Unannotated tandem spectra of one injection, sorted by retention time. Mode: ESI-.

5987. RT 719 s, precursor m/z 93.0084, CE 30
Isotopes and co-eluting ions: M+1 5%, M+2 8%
strong (>30%): 65.997 93.008 65.013

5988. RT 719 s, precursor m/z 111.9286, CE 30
strong (>30%): 68.995
medium (5-30%): 79.956 111.929
weak (<5%): 63.961 95.951

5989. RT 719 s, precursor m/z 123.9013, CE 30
strong (>30%): 123.901
medium (5-30%): 96.019 65.997 96.959 79.956 106.980 94.980 90.125
weak (<5%): 70.076

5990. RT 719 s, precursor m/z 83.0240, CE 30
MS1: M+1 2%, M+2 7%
strong (>30%): 83.024
medium (5-30%): 66.958
weak (<5%): 59.894

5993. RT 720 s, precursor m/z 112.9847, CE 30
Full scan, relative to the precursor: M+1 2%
strong (>30%): 68.995
weak (<5%): 95.951 112.985

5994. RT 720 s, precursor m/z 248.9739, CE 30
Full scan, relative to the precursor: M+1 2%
strong (>30%): 248.974
medium (5-30%): 170.988 164.921
weak (<5%): 164.870 200.187

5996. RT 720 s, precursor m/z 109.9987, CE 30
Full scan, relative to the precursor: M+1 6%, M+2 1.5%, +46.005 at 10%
strong (>30%): 109.999
medium (5-30%): 99.925
weak (<5%): 66.008 65.997

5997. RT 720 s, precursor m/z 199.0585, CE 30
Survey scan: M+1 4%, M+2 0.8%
strong (>30%): 61.987
weak (<5%): 164.925 118.004

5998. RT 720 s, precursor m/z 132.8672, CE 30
strong (>30%): 132.867 68.995 115.920
medium (5-30%): 112.985 90.009
weak (<5%): 77.013 106.004 115.003 65.997 51.078

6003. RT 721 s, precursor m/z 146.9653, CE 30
strong (>30%): 61.987

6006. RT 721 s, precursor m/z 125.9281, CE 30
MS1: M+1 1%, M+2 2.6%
strong (>30%): 125.928
weak (<5%): 94.980

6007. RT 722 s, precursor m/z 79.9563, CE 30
strong (>30%): 79.956

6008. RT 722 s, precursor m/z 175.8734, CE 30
strong (>30%): 95.916
weak (<5%): 79.956

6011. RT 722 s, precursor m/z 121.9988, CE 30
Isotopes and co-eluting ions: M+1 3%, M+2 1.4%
strong (>30%): 96.020 61.987
medium (5-30%): 79.956 121.999 97.914 114.072 60.077

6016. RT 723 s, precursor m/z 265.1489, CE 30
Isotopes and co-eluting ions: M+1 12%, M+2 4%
strong (>30%): 265.149 96.959
weak (<5%): 164.924

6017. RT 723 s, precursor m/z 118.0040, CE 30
strong (>30%): 66.009
medium (5-30%): 118.004 100.925

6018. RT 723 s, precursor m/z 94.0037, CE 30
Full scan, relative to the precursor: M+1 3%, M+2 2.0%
strong (>30%): 94.004
medium (5-30%): 67.001 66.009 79.956

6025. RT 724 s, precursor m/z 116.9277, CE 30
strong (>30%): 116.928
medium (5-30%): 99.925 66.009
weak (<5%): 90.009 100.925 73.028

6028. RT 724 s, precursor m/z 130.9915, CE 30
strong (>30%): 61.987
weak (<5%): 130.992 115.920

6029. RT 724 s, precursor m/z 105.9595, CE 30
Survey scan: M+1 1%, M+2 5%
strong (>30%): 105.960
medium (5-30%): 65.013
weak (<5%): 101.571 63.268 67.298 61.261 73.109 52.275

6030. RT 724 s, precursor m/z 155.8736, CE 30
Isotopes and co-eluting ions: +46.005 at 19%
strong (>30%): 57.975 155.874 80.964 85.003
medium (5-30%): 77.005 108.990 113.925 93.000 79.956
weak (<5%): 96.959 66.008

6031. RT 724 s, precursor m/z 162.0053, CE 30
strong (>30%): 115.920 118.015 66.009
medium (5-30%): 61.987 116.920
weak (<5%): 118.992

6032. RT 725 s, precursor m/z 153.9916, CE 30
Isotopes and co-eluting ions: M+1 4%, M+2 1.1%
strong (>30%): 87.999 153.992 127.025 85.003
medium (5-30%): 96.959
weak (<5%): 66.009

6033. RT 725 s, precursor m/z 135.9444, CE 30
strong (>30%): 109.941 65.013 93.020 66.009 135.944
medium (5-30%): 80.964 87.999 65.997 109.998 100.925 79.956 109.003 105.960
weak (<5%): 95.933

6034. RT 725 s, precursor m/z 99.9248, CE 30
strong (>30%): 99.925
weak (<5%): 98.134 62.970 55.968

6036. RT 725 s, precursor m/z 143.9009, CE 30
strong (>30%): 79.956
weak (<5%): 143.901 80.994 80.964

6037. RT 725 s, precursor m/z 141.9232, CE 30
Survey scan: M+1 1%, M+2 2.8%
strong (>30%): 99.925
medium (5-30%): 109.933 100.925 141.923

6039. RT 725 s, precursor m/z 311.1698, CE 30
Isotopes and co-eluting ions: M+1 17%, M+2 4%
strong (>30%): 311.170 183.012
weak (<5%): 164.924 184.020 240.059 87.121 128.929 98.917 111.913 70.047

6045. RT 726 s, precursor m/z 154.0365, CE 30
strong (>30%): 87.999 127.025 85.003
medium (5-30%): 96.959 154.038
weak (<5%): 116.090 80.964 68.975 96.948

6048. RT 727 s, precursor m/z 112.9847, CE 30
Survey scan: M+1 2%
strong (>30%): 68.995
weak (<5%): 95.951 112.985

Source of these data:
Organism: Homo sapiens
Acquired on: Thermo Q Exactive Orbitrap
Preparation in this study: Cells detached with trypsin, extracted in 80% methanol, sonicated 30 min at 4 C, kept at -20 C for 1 h; supernatant analysed by reversed-phase UHPLC (HSS T3) ESI-MS/MS on Q Exactive, positive and negative mode.
Material: cultured cells
Time: 24 h
Strain: T24 bladder cancer cell line
Method: negative mode, reversed phase
Treatment: normoxia (control)
Project: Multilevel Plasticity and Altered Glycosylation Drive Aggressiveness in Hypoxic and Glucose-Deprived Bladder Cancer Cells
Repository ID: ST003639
